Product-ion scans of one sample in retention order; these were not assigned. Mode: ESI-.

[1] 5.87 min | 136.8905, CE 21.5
136.891/100
93.033/7
57.040/1
55.959/1

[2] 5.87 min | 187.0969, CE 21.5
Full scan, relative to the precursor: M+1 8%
187.097/100
159.893/11
158.892/4
143.898/6
142.897/6
125.096/43
116.927/3
115.919/3
113.925/6
99.924/2

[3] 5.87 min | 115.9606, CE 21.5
99.924/100
69.763/17

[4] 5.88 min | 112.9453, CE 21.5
68.994/100

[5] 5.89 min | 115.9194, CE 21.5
115.919/100
99.924/12
70.421/2

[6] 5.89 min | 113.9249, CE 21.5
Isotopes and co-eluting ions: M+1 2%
113.925/100
97.930/10
69.998/11
68.994/12

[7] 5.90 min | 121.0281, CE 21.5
121.028/100
102.909/3
100.924/4
52.015/3

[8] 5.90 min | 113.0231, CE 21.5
68.994/100

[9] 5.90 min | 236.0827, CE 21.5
236.084/29
199.850/31
195.246/13
190.927/18
178.040/100
176.024/53
174.009/33
145.930/20
103.919/71
91.930/38
53.074/12

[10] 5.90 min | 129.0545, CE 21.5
129.054/39
101.023/26
99.924/100
85.028/33
84.983/31
84.937/17

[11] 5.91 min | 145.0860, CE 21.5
116.927/5
116.919/10
115.919/100
101.932/10
101.059/2
100.932/90
99.924/8
70.905/5

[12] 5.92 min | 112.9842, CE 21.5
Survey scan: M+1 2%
112.984/10
68.994/100

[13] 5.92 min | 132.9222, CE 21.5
132.922/18
116.919/4
115.919/100
100.932/10

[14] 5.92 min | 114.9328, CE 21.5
114.933/100
99.924/89
97.930/11
68.994/6

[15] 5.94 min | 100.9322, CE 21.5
100.932/100
100.925/23
100.900/1
99.924/27

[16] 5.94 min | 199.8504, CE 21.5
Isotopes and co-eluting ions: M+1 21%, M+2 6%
199.850/100
99.924/5

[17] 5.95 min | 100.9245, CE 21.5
100.968/1
100.932/100
100.925/26
100.900/1
99.924/28

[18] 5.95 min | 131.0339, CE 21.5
131.034/9
113.925/100
99.924/28
98.938/7
91.882/2
87.044/18
85.064/5

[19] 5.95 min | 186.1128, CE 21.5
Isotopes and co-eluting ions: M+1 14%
186.113/100
158.892/11
142.897/9
142.094/7
127.889/5
125.096/51
116.927/7
115.919/4
99.924/8

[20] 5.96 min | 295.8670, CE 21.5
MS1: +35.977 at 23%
202.856/18
200.858/100
136.891/38
99.925/20
71.056/31
71.053/30
71.048/63

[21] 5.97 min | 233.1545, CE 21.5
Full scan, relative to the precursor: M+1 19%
233.154/100
188.941/1
173.035/1
83.049/1
79.060/1
78.946/1

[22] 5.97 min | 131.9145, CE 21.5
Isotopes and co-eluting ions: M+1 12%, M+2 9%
115.919/100
100.932/5
99.924/8

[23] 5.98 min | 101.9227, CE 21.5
101.923/46
99.924/100

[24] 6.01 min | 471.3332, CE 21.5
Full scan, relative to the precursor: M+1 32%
471.333/100
324.397/7
259.289/7
255.233/87
233.103/68
215.092/62
159.065/37
141.055/10
134.956/6
131.132/6
127.046/7
97.064/80

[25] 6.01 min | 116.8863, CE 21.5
116.889/6
100.924/15
99.924/100
70.909/8

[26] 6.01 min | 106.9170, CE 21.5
106.917/100
89.924/60
70.455/88
70.450/76
66.638/20
65.997/28

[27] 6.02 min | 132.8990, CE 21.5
132.899/3
116.920/3
115.919/100
100.932/10

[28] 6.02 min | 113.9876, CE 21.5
113.988/15
97.930/83
96.109/4
69.998/92
68.994/100

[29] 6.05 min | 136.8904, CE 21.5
136.891/100
99.925/1
93.033/6

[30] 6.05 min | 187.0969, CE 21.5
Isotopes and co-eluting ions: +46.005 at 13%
187.097/100
182.216/2
169.087/3
159.893/9
158.892/13
143.898/7
142.897/7
125.096/45
115.919/3
113.925/5
99.924/4
78.072/2
59.012/3

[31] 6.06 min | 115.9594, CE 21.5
115.962/4
99.924/100

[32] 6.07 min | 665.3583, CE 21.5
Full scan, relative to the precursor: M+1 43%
665.357/100
465.176/2
431.858/2
415.664/2
158.975/3
142.917/2
115.920/4
73.931/6

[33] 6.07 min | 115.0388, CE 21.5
99.924/100
97.930/8
71.049/4
68.994/5

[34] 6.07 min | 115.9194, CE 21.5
115.919/100
99.924/11
70.420/2

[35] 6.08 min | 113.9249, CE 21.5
113.925/100
97.930/11
69.998/13
68.994/15

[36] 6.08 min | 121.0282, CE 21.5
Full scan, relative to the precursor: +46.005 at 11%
121.028/100
100.924/2
94.028/4
84.890/2

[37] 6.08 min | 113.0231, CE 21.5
68.994/100

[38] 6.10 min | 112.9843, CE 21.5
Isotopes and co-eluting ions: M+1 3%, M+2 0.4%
112.984/9
68.994/100

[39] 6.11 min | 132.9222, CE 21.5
132.922/18
116.920/4
115.919/100
100.932/10

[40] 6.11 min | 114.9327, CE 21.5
114.933/100
99.924/84
97.930/12
68.994/6

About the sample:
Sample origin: Solanum lycopersicum
Instrument: Thermo Q Exactive Plus Orbitrap
Preparation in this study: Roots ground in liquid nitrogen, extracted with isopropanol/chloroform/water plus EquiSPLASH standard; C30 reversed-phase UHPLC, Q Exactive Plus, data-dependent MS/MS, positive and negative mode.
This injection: material: roots; extract: isopropanol/chloroform/methanol lipid extraction; treatment: control (no waterlogging); strain: Moneymaker; method: C30 reversed phase, negative mode
Study: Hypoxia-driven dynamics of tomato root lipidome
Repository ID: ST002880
